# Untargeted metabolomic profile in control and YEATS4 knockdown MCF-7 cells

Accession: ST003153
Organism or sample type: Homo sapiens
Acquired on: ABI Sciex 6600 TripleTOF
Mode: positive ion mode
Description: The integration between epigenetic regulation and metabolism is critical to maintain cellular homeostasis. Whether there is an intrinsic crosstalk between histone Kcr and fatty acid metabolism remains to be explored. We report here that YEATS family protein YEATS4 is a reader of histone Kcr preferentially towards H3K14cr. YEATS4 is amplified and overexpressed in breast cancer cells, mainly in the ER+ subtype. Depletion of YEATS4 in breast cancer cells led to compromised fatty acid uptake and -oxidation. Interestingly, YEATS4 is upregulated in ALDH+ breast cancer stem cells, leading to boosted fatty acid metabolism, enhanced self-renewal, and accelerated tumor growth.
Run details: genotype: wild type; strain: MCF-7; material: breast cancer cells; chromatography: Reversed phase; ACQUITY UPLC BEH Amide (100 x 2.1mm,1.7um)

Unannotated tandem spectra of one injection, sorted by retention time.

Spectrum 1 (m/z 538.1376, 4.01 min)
peaks = [(538.1412,999),(283.0541,292),(281.0620,252),(417.0627,155),(282.0643,124),(147.0732,93),(223.0742,93),(343.0375,93),(447.0948,93),(505.1484,93)]

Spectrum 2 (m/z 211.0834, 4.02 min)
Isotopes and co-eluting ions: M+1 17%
peaks = [(97.9918,999),(126.0271,439),(56.9664,325),(100.9944,161),(170.0221,161),(82.0009,129),(122.0345,97),(82.9889,65),(108.0145,65),(124.0142,65)]

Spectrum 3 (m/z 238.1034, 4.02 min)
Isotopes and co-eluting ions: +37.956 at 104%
peaks = [(97.9932,999),(126.0586,749),(177.0719,749),(178.0795,749),(193.0726,749),(56.9674,500),(147.0732,500),(149.0518,500),(165.0652,500),(175.0691,500)]

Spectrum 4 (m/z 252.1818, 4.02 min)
peaks = [(252.1792,999),(170.0203,987),(97.9918,877),(56.9664,793),(126.0239,558),(128.9915,256),(124.0486,255),(140.0403,229),(108.0130,210),(81.9958,197)]

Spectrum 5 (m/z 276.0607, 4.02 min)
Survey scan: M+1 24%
peaks = [(98.9765,999),(97.9932,749),(252.1836,749),(56.9717,500),(86.0978,500),(126.0192,500),(155.0370,500),(170.0203,500),(85.0007,250),(100.0897,250)]

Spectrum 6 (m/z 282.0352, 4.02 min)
peaks = [(98.9793,999),(134.0976,351),(241.0020,351),(192.0020,234),(77.9083,117),(79.9334,117),(86.0978,117),(103.0598,117),(111.0813,117),(124.0549,117)]

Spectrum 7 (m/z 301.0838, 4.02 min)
peaks = [(170.0148,999),(97.9946,443),(126.0271,420),(56.9643,78),(81.9971,63),(188.0307,63),(140.0403,47),(86.0991,31),(98.9779,31),(142.0532,31)]

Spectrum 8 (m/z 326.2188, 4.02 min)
peaks = [(213.1311,999),(170.0148,604),(199.9837,453),(70.0681,302),(86.0978,302),(97.9918,302),(116.0730,302),(126.0255,302),(182.0548,302),(194.1149,302)]

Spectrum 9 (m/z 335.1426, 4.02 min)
peaks = [(170.0166,999),(204.0385,825),(126.0255,258),(97.9932,136),(186.0280,130),(147.0136,110),(176.0467,100),(67.9839,67),(222.0510,67),(56.9685,54)]

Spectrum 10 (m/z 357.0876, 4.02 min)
peaks = [(170.0240,999),(204.0405,999),(97.9946,400),(140.9265,400),(176.0430,400),(188.0268,400),(210.0117,400),(238.0223,400),(244.0332,400),(265.0172,400)]

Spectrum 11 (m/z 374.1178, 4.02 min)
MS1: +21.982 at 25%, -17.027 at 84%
peaks = [(170.0166,999),(243.0528,617),(126.0255,202),(97.9946,162),(261.0694,121),(156.0167,81),(174.0331,81),(200.9747,81),(226.1176,81),(229.0454,81)]

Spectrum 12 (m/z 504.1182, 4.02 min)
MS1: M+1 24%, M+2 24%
peaks = [(243.0572,999),(445.1060,999),(79.9598,666),(132.1033,666),(170.0148,666),(339.0356,666),(373.0459,666),(381.3790,666),(412.0324,666),(427.0581,666)]

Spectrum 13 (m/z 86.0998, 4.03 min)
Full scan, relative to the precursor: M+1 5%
peaks = [(41.0397,999),(43.0563,555),(44.0515,548),(53.0109,31),(56.0545,31),(57.0586,31),(70.0702,31)]

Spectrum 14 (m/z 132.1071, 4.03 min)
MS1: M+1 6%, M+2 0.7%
peaks = [(44.0515,999),(43.0554,696),(41.0397,337),(86.0989,280)]

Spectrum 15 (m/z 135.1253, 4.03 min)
peaks = [(46.0740,999),(44.0505,660),(89.1163,592),(86.0989,390),(45.0561,367),(43.0526,265),(42.0461,49),(41.0352,46)]

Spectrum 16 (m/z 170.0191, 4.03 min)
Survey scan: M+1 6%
peaks = [(97.9930,999),(56.9652,760),(111.0929,189),(115.0544,189),(81.9982,142),(89.1163,142),(46.0721,95),(54.9854,95),(68.0533,95),(79.9847,95)]

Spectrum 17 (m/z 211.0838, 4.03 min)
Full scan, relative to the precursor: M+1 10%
peaks = [(97.9930,999),(56.9652,832),(108.0157,344),(126.0252,265),(100.9928,135),(124.0483,135),(140.0433,135),(122.0311,108),(71.9520,81),(81.9994,81)]

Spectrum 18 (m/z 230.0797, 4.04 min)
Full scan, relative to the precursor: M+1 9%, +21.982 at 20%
peaks = [(98.9776,999),(56.9662,174),(124.0467,93),(153.0238,92),(108.0157,59),(122.0342,52),(170.0510,42),(97.9944,38),(54.9843,34)]

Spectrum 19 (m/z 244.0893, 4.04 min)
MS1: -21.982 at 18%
peaks = [(98.9762,999),(112.0518,988),(244.0874,935),(101.0139,601),(101.9540,601),(56.9662,451),(111.0040,451),(226.0789,451),(54.9854,301),(97.9930,301)]

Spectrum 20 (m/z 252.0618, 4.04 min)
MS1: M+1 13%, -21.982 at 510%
peaks = [(170.0547,999),(56.9652,963),(124.0467,859),(140.0416,409),(108.0157,270),(122.0280,169),(152.0397,166),(83.9774,120),(128.9895,116),(126.0252,104)]

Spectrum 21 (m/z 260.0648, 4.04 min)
peaks = [(98.9790,999),(56.9662,99),(170.0602,99),(54.9864,39),(84.0495,39),(124.0467,39),(140.0416,39),(188.0649,39),(216.0580,39),(252.1964,39)]

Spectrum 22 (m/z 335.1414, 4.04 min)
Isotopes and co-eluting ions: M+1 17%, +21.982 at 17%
peaks = [(204.0400,999),(170.0180,230),(67.9814,210),(186.0294,168),(147.0149,165),(176.0407,121),(56.9673,86),(160.0443,82),(126.0252,75),(222.0504,55)]

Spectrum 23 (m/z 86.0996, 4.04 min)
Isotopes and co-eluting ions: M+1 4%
peaks = [(41.0406,999),(44.0515,994),(43.0554,627),(42.0351,36),(56.0503,36)]

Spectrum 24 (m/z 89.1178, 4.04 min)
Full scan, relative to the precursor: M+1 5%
peaks = [(43.0295,999),(72.0820,72),(46.0740,52)]

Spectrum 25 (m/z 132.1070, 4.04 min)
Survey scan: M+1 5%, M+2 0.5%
peaks = [(44.0505,999),(43.0554,576),(41.0397,270),(86.0989,269)]

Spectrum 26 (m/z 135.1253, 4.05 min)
peaks = [(46.0740,999),(44.0505,658),(89.1163,415),(45.0561,396),(86.0989,304),(43.0517,198)]

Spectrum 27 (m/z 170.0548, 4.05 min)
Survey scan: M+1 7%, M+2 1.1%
peaks = [(56.9652,999),(97.9944,573),(89.1177,383),(124.0874,383),(70.0667,287),(115.0529,287),(40.9704,192),(44.0524,192),(68.0545,192),(81.0427,192)]

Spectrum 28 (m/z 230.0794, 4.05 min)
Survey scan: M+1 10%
peaks = [(98.9776,999),(56.9652,137),(153.0273,69),(124.0451,45),(54.9854,43),(108.0171,40)]

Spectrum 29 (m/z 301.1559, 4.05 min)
peaks = [(170.0529,999),(153.0273,321),(56.9652,294),(86.0989,194),(124.0451,165),(188.0649,149),(98.9762,98),(140.0416,94),(301.1594,74),(126.0236,59)]

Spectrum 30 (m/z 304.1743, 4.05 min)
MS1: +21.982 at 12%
peaks = [(170.0529,999),(153.0255,463),(56.9652,342),(173.0736,289),(140.0433,204),(86.0976,133),(124.0483,133),(188.0611,133),(84.9629,100),(142.0562,100)]

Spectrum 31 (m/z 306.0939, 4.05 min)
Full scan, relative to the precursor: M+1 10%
peaks = [(174.0437,999)]

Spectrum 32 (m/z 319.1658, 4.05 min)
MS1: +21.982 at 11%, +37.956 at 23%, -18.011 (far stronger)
peaks = [(174.0437,999),(142.0210,64),(86.0989,50),(221.0234,50),(170.0547,40),(217.0445,30),(301.1594,30),(306.0913,30)]

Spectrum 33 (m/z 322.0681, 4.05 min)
peaks = [(190.0184,999),(86.0989,889),(322.0675,415),(170.0565,199),(132.1078,159),(87.1033,119),(204.0360,119),(56.9673,79),(179.0593,79),(188.0630,79)]

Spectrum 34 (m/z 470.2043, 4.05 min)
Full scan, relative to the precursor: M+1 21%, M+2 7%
peaks = [(470.2068,999),(357.1143,52),(339.1175,17),(411.1275,13),(429.1273,13),(86.0963,9),(226.0113,9),(253.9760,9),(256.0340,9),(340.1146,9)]

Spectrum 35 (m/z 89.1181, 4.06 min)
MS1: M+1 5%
peaks = [(43.0314,999),(44.0608,126),(45.0590,75),(46.0740,75)]

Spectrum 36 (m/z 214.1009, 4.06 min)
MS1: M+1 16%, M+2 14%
peaks = [(86.0951,999),(83.0003,799),(168.0941,799),(41.0406,400),(56.9663,400),(111.0130,400),(112.0267,400),(126.0427,400),(179.0652,400),(197.0765,400)]

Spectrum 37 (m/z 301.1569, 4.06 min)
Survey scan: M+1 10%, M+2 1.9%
peaks = [(170.0530,999),(153.0292,338),(56.9663,197),(124.0484,180),(86.0990,154),(188.0651,130),(140.0418,93),(256.0275,85),(284.1281,70),(72.9617,62)]

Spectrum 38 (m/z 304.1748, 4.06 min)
peaks = [(170.0549,999),(173.0719,521),(153.0257,441),(124.0484,285),(56.9652,280),(127.0672,137),(140.0418,137),(142.0580,137),(188.0690,137),(301.1524,137)]

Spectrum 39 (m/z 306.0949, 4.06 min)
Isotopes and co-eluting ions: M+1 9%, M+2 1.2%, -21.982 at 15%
peaks = [(174.0439,999)]

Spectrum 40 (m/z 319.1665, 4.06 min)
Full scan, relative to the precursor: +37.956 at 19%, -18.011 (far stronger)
peaks = [(174.0458,999),(170.0567,42),(301.1427,31)]

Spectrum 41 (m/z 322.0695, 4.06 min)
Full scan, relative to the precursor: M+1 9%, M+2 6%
peaks = [(190.0167,999),(322.0679,423),(86.0990,391),(170.0530,273),(132.1015,145),(301.1524,145),(87.1073,73),(204.0402,73),(256.0208,73),(43.0554,36)]

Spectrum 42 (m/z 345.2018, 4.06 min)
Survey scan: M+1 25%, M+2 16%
peaks = [(214.0982,999),(304.1719,912),(285.1738,585),(170.0549,564),(173.0737,526),(86.0977,464),(267.1602,275),(168.0923,191),(322.1814,131),(287.1446,128)]

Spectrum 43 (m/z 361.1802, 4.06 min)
peaks = [(301.1548,999),(170.0530,663),(230.0821,623),(98.9777,388),(153.0240,235),(320.1313,215),(319.1689,140),(283.1435,105),(188.0632,91),(284.1352,85)]

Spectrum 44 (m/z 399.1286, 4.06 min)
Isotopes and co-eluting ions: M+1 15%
peaks = [(399.1289,999),(286.0335,757),(301.1524,667),(230.0799,285),(170.0549,220),(268.0292,202),(98.9805,162),(136.0623,162),(188.0690,162),(313.1492,162)]

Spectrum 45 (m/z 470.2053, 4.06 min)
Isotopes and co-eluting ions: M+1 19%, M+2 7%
peaks = [(470.2043,999),(357.1120,40),(286.0359,21),(339.1049,21),(323.1003,13),(399.1233,13),(404.6537,13),(413.6651,13),(132.1064,8),(254.0189,8)]

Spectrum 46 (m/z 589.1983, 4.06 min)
peaks = [(306.0941,999),(470.2043,100),(174.0439,67)]

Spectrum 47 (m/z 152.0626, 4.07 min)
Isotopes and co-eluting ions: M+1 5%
peaks = [(135.0347,999),(110.0378,447),(152.0640,171),(107.0378,123),(82.0440,46),(43.0296,34)]

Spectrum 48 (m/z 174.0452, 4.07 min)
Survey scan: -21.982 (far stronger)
peaks = [(135.0347,999),(86.1002,783),(87.1033,470),(110.0378,470),(43.0545,313),(44.0589,313),(50.9360,157),(60.9574,157),(70.0667,157),(80.0224,157)]

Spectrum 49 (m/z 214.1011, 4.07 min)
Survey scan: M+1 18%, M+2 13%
peaks = [(86.1002,999),(83.0015,626),(168.0958,626),(111.0100,501),(56.9652,376),(44.0505,250),(67.0058,250),(113.0135,250),(126.0457,250),(69.0750,125)]

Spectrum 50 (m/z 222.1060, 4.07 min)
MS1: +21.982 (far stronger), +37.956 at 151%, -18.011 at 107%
peaks = [(98.9790,999),(138.0580,312),(84.0470,184),(96.0467,147),(126.0584,78),(144.0683,49),(98.0612,46),(71.9544,35)]

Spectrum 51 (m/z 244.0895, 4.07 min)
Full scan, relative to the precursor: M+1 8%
peaks = [(98.9762,999),(112.0519,571),(226.0790,407),(101.0097,325),(56.9663,244),(83.0002,163),(84.0483,163),(126.0584,163),(143.0412,163),(144.0666,163)]

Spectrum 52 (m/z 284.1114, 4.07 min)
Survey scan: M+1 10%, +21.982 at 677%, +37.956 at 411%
peaks = [(152.0622,999),(135.0331,44)]

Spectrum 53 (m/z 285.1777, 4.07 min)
peaks = [(152.0622,999),(153.0656,547),(135.0331,87),(136.0377,32),(154.0722,30)]

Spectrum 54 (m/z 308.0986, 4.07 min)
peaks = [(174.0438,999),(176.0444,455),(152.0605,351),(175.0483,333),(153.0656,258),(308.1011,155),(110.0879,103),(115.0801,103),(203.0676,103),(226.0198,103)]

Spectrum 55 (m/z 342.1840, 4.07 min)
peaks = [(170.0547,999),(301.1570,998),(153.0256,261),(284.1326,126),(188.0650,125),(283.1433,121),(59.0621,89),(124.0467,87),(319.1637,69),(152.0640,66)]

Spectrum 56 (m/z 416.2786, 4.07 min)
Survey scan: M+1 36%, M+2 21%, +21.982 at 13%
peaks = [(285.1759,999),(170.0529,485),(301.1570,463),(303.1847,259),(188.0669,161),(153.0291,125),(132.9070,100),(267.1692,100),(283.1362,100),(56.9663,75)]

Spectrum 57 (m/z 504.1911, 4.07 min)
peaks = [(504.1970,999),(285.1830,79),(403.1170,59),(357.1143,40),(391.1084,40),(86.0976,20),(102.9997,20),(173.0736,20),(200.0608,20),(237.9632,20)]

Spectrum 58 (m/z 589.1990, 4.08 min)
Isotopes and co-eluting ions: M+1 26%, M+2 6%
peaks = [(306.0939,999),(174.0419,86)]

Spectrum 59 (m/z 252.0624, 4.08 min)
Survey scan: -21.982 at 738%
peaks = [(56.9663,999),(170.0566,623),(124.0483,423),(140.0433,354),(108.0157,280),(152.0432,124),(72.9617,110),(122.0311,110),(142.0579,110),(83.9749,88)]

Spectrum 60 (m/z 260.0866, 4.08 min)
peaks = [(98.9776,999),(85.0290,243),(56.9652,132),(170.0529,100),(142.0546,52),(252.1764,39)]

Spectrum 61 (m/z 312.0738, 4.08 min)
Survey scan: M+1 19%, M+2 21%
peaks = [(170.0547,999),(198.9809,350),(98.9762,198),(124.0483,184),(188.0669,149),(56.9663,79),(140.0417,79),(182.9828,79),(230.0776,79),(72.9605,53)]

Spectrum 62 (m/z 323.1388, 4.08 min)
peaks = [(240.9949,999),(98.9749,489),(170.0566,263),(86.1002,197),(132.1079,197),(191.0214,197),(162.0633,132),(171.0385,132),(188.0650,132),(190.0204,132)]

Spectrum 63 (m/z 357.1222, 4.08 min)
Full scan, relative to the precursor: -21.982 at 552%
peaks = [(228.0315,999),(74.0715,749),(140.9262,500),(240.9949,500),(254.0142,500),(256.9636,500),(321.1099,500),(337.1329,500),(339.1046,500),(73.0794,250)]

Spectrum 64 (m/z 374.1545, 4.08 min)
peaks = [(243.0522,999),(86.0989,120),(197.0448,120),(261.0642,120),(132.0885,80),(156.0146,80),(184.0146,80),(226.1255,80),(329.1249,80),(56.9620,40)]

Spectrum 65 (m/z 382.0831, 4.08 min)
peaks = [(250.0340,999),(132.1046,180),(190.0088,180),(86.0976,120),(51.0464,60),(76.9140,60),(98.9790,60),(99.0993,60),(170.0657,60),(231.0507,60)]

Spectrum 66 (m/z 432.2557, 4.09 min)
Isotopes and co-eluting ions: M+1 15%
peaks = [(301.1522,999),(319.1637,239),(331.0680,239),(132.1079,179),(391.1112,179),(89.0620,120),(250.0295,120),(271.1071,120),(283.1433,120),(284.1397,120)]

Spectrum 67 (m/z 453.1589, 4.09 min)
peaks = [(321.1175,999),(319.1687,599),(337.1303,599),(190.0069,400),(297.0349,400),(301.1619,400),(322.1206,400),(327.8717,400),(412.1370,400),(46.0340,200)]

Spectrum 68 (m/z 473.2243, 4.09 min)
peaks = [(473.2257,999),(321.1099,88),(342.1575,88),(360.1431,88),(383.1421,88),(432.1547,88),(48.9223,44),(86.0989,44),(138.9130,44),(152.0657,44)]

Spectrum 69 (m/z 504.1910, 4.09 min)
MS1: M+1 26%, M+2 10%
peaks = [(504.1938,999),(403.1367,76),(473.2227,51),(43.9200,25),(134.9645,25),(143.1151,25),(166.8191,25),(199.0879,25),(241.8050,25),(284.9742,25)]

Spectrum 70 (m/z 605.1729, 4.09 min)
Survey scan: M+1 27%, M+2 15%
peaks = [(322.0676,999),(504.2064,193),(174.1087,48),(324.1416,48),(350.9900,48),(356.0343,48),(391.0917,48),(424.1144,48),(428.4435,48),(474.2107,48)]

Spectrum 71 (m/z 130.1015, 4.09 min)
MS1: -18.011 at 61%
peaks = [(70.0668,999),(43.0554,41)]

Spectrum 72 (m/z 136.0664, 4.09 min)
peaks = [(119.0395,999),(70.0668,435),(136.0656,433),(44.0496,336),(46.0740,267),(92.0267,267),(109.0113,213),(45.0543,160),(67.0323,160),(94.0437,160)]

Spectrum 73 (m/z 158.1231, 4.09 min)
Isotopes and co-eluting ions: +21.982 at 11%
peaks = [(158.1212,999),(58.0662,352),(84.0844,139),(98.1002,139),(70.0691,112),(56.0504,84),(67.0542,84),(98.9819,84),(102.0563,84),(112.1159,84)]

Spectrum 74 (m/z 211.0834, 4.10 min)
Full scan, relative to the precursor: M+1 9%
peaks = [(56.9652,999),(100.9943,184),(108.0172,184),(124.0484,147),(71.9521,110),(81.0023,110),(84.9617,110),(96.9981,110),(82.0008,74),(83.9788,74)]

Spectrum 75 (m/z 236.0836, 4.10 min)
peaks = [(56.9652,999),(154.0741,999),(81.0326,500),(82.0148,500),(86.0977,500),(108.0669,500),(123.0736,500),(124.0656,500),(140.0434,500),(44.0506,250)]

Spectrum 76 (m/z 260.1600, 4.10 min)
peaks = [(98.9763,999),(85.0291,532),(60.0796,71),(43.0194,45),(86.1016,45),(116.9876,34)]

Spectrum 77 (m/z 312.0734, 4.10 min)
peaks = [(170.0512,999),(198.9810,689),(98.9791,305),(188.0708,223),(56.9663,196),(72.9629,157),(124.0499,157),(182.9867,157),(230.0756,118),(84.9630,78)]

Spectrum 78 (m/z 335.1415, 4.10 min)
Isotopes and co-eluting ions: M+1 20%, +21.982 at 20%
peaks = [(204.0402,999),(186.0296,184),(176.0408,151),(222.0486,114),(56.9652,106),(147.0168,90),(160.9953,72),(170.0567,72),(317.1259,72),(67.9827,54)]

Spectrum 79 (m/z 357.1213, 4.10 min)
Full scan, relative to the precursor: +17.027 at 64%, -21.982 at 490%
peaks = [(357.1172,999),(74.0715,395),(254.0076,395),(136.0656,263),(176.0408,263),(204.0502,263),(226.0179,263),(228.0316,263),(240.9929,263),(257.9786,263)]

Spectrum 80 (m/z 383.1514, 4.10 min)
peaks = [(323.1356,999),(270.0623,531),(250.0341,398),(301.1499,398),(86.0964,266),(188.0651,266),(252.0449,266),(325.0508,266),(342.0850,266),(156.9711,133)]

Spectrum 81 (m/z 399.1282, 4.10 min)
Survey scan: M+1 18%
peaks = [(399.1232,999),(286.0382,662),(256.9751,130),(304.0493,130),(358.1165,130),(208.0323,87),(298.0217,87),(301.1621,87),(59.0470,43),(71.0857,43)]

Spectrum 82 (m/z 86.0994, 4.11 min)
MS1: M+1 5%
peaks = [(41.0406,999),(44.0506,637),(43.0554,296),(56.0493,76),(71.0738,76),(42.0361,38),(51.9947,38),(57.0607,38),(69.0727,38),(44.9166,33)]

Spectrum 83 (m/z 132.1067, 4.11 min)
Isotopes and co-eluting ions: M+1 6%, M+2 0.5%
peaks = [(44.0506,999),(43.0554,648),(41.0397,284),(86.0990,281)]

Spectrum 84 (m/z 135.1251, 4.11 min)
peaks = [(46.0740,999),(44.0496,717),(89.1164,433),(45.0552,374),(86.0990,309),(43.0526,257),(72.0904,75),(40.0305,60),(42.0461,60),(41.0388,45)]

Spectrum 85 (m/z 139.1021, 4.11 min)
peaks = [(81.0466,999),(56.9652,334),(54.0350,121)]

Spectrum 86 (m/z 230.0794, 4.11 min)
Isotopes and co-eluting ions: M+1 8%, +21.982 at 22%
peaks = [(98.9777,999),(56.9652,219),(153.0292,54),(124.0484,43),(140.0384,43),(152.0398,43),(158.1301,43),(54.9875,35),(122.0281,35)]

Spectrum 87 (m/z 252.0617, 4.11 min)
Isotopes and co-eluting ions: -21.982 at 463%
peaks = [(56.9652,999),(170.0530,993),(124.0468,575),(140.0417,569),(108.0143,469),(98.9791,209),(84.9630,135),(122.0328,135),(188.0631,135),(67.9827,101)]

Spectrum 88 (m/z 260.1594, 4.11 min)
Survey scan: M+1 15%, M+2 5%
peaks = [(98.9777,999),(85.0304,894),(144.1072,102),(170.0530,90),(60.0817,78),(84.0458,48),(86.0964,48),(43.0176,36),(124.0484,36),(260.1569,36)]

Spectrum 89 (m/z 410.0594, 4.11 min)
peaks = [(328.0501,999),(252.0605,243),(214.9565,211),(204.0422,201),(238.0045,98),(369.1009,98),(86.0964,49),(132.1047,49),(149.0275,49),(174.0439,49)]

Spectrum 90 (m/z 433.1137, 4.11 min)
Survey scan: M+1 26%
peaks = [(328.0450,999),(244.0306,750),(137.0789,500),(214.9627,500),(286.0406,500),(320.0206,500),(342.0590,500),(392.0904,500),(122.8741,250),(153.0761,250)]

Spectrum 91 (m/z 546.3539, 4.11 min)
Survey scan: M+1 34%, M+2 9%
peaks = [(546.3511,999),(129.1046,912),(260.2090,501),(86.0977,391),(242.1965,240),(373.2923,219),(84.0805,83),(486.0512,80),(287.1469,53),(528.3558,52)]

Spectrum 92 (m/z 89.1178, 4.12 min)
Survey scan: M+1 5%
peaks = [(43.0306,999),(72.0822,139),(44.0590,70),(44.9977,70),(53.0141,70),(57.0534,70),(63.0255,70),(40.9282,60),(41.9532,60),(46.0741,60)]

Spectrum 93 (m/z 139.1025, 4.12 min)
peaks = [(81.0467,999),(56.9653,360),(54.0351,304),(69.0471,38),(110.0778,38),(122.0748,38)]

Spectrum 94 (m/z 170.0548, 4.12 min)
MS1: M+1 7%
peaks = [(56.9642,999),(124.0908,392),(70.0680,314),(108.0130,314),(81.0467,235),(115.0577,235),(68.0500,157),(83.0618,157),(92.0497,157),(93.0624,157)]

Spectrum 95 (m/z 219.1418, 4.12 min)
peaks = [(98.9778,999),(72.0810,942),(55.0543,361),(86.0978,220),(56.0536,132),(56.9642,132),(60.0437,132),(146.0659,132),(44.0488,88),(131.0635,88)]

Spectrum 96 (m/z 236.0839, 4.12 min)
peaks = [(124.0642,999),(154.0708,361),(98.9778,240),(106.0647,240),(123.0706,240),(146.0829,240),(56.0473,120),(71.9557,120),(72.0798,120),(86.1030,120)]

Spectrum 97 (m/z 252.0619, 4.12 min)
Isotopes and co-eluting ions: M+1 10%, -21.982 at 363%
peaks = [(56.9653,999),(170.0514,746),(124.0454,537),(108.0144,381),(140.0419,320),(122.0314,174),(72.9594,140),(83.9776,140),(128.9882,140),(152.0417,140)]

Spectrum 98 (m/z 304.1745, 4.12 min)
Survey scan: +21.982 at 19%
peaks = [(85.0279,999),(140.0419,999),(157.0259,999),(170.0551,999),(173.0776,999),(198.0447,999),(252.1880,999),(56.9717,500),(69.0308,500),(113.0690,500)]

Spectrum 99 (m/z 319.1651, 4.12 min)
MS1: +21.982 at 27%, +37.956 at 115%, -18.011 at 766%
peaks = [(86.0991,999),(170.0844,999),(204.0365,999),(261.1351,999),(120.0738,500),(120.9223,500),(125.0508,500),(132.1049,500),(140.0253,500),(167.9340,500)]

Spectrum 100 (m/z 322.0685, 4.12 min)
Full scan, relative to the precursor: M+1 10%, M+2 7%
peaks = [(190.0227,999),(204.0425,999),(322.0682,999),(83.0516,666),(98.9792,666),(170.0532,666),(240.0015,666),(56.9632,333),(86.0952,333),(97.0633,333)]

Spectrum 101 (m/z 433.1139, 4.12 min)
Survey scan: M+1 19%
peaks = [(433.1143,999),(320.0135,258),(392.0436,258),(201.0423,172),(244.0287,172),(286.0434,172),(302.0070,172),(313.0725,172),(149.0294,86),(190.0208,86)]

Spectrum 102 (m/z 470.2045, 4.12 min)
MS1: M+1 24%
peaks = [(470.2048,999),(328.0479,426),(410.0634,341),(433.1085,341),(252.0608,171),(296.9507,171),(368.9718,171),(429.1283,171),(111.0605,85),(126.0554,85)]

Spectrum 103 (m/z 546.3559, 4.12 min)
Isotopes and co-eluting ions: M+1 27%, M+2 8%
peaks = [(546.3584,999),(129.1048,778),(260.2071,426),(242.1924,320),(86.0991,307),(373.2928,152),(84.0807,105),(287.1521,61),(528.3306,56),(433.2635,43)]

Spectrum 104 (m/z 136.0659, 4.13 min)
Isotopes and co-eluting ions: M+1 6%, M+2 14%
peaks = [(119.0381,999),(136.0641,345),(92.0268,272),(67.0359,81),(82.0429,81),(43.0545,54),(46.0751,54),(90.1210,54),(91.0573,54),(109.0613,54)]

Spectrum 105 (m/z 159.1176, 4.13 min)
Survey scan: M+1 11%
peaks = [(72.0822,999),(55.0543,438),(42.0352,269),(132.0839,257),(98.9792,227),(115.0577,188),(117.0607,179),(130.0663,162),(142.0682,72),(113.1078,63)]

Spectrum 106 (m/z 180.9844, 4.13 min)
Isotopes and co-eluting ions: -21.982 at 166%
peaks = [(98.9778,999),(54.9865,83),(71.9522,38)]

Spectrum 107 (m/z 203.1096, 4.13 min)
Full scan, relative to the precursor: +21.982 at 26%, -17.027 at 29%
peaks = [(98.9778,999),(44.0488,139),(54.9886,61),(120.0769,61),(71.9546,48),(84.9994,48),(86.0639,48),(157.0453,48)]

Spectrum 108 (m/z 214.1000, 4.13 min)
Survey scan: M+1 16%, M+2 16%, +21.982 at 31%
peaks = [(82.9978,999),(86.0991,799),(111.0087,599),(154.9372,599),(44.0497,400),(101.0142,400),(108.0174,400),(135.0709,400),(168.0906,400),(41.0398,200)]

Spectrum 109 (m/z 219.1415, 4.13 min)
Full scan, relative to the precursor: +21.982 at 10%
peaks = [(72.0834,999),(98.9778,901),(86.0991,536),(60.0491,210),(55.0564,168),(146.0659,168),(131.0603,126),(42.0361,84),(43.0545,84),(44.0488,84)]

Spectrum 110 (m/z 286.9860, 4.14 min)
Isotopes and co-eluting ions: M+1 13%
peaks = [(98.9764,999),(214.9609,180),(158.1232,108),(82.9991,72),(154.9425,72),(172.9519,72),(196.9505,72),(226.0815,72),(47.9248,36),(67.9515,36)]

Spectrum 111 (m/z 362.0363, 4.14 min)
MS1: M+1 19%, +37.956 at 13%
peaks = [(214.9609,999),(256.9709,807),(270.9688,807),(98.9764,484),(302.1657,484),(362.0399,484),(147.0885,323),(197.0629,323),(218.9519,323),(260.9762,323)]

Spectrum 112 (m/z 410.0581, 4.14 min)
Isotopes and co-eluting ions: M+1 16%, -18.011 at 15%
peaks = [(328.0505,999),(204.0385,158),(86.0965,126),(214.9609,126),(238.0070,126),(149.0294,95),(230.0781,95),(252.0608,95),(346.0713,95),(369.1068,95)]

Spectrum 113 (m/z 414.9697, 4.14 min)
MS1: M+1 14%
peaks = [(256.9664,999),(157.1034,327),(86.0991,245),(185.0956,245),(328.0530,245),(231.1794,163),(243.0593,163),(270.0627,163),(274.9857,163),(289.0556,163)]

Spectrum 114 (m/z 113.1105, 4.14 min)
peaks = [(70.0669,999),(42.0362,500),(44.0469,500),(67.0337,500),(68.0559,500),(69.0134,500),(71.0645,500),(80.0554,500),(81.0594,500),(96.0305,500)]

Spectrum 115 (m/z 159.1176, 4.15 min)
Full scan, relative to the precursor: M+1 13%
peaks = [(72.0823,999),(55.0554,399),(42.0353,286),(132.0825,234),(117.0594,230),(130.0680,189),(113.1095,166),(115.0548,156),(98.9766,140),(59.0493,79)]

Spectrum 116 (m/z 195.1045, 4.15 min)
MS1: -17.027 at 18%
peaks = [(72.0823,999),(45.0355,500),(55.0575,500),(96.0842,500),(115.0564,500),(132.0857,500),(57.0577,250),(79.0551,250),(82.0239,250),(85.0138,250)]

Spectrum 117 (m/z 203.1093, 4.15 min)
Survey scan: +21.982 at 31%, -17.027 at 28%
peaks = [(44.0497,999),(157.0437,768),(119.0720,490),(120.0786,490),(101.0115,294),(70.0646,196),(83.0005,196),(86.0627,196),(92.0606,196),(111.0133,196)]

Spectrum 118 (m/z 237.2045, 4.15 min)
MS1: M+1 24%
peaks = [(125.0714,999),(86.0992,271),(108.0467,271),(111.0740,271),(124.0612,271),(80.0491,135),(87.9965,135),(90.0571,135),(94.8895,135),(105.0483,135)]
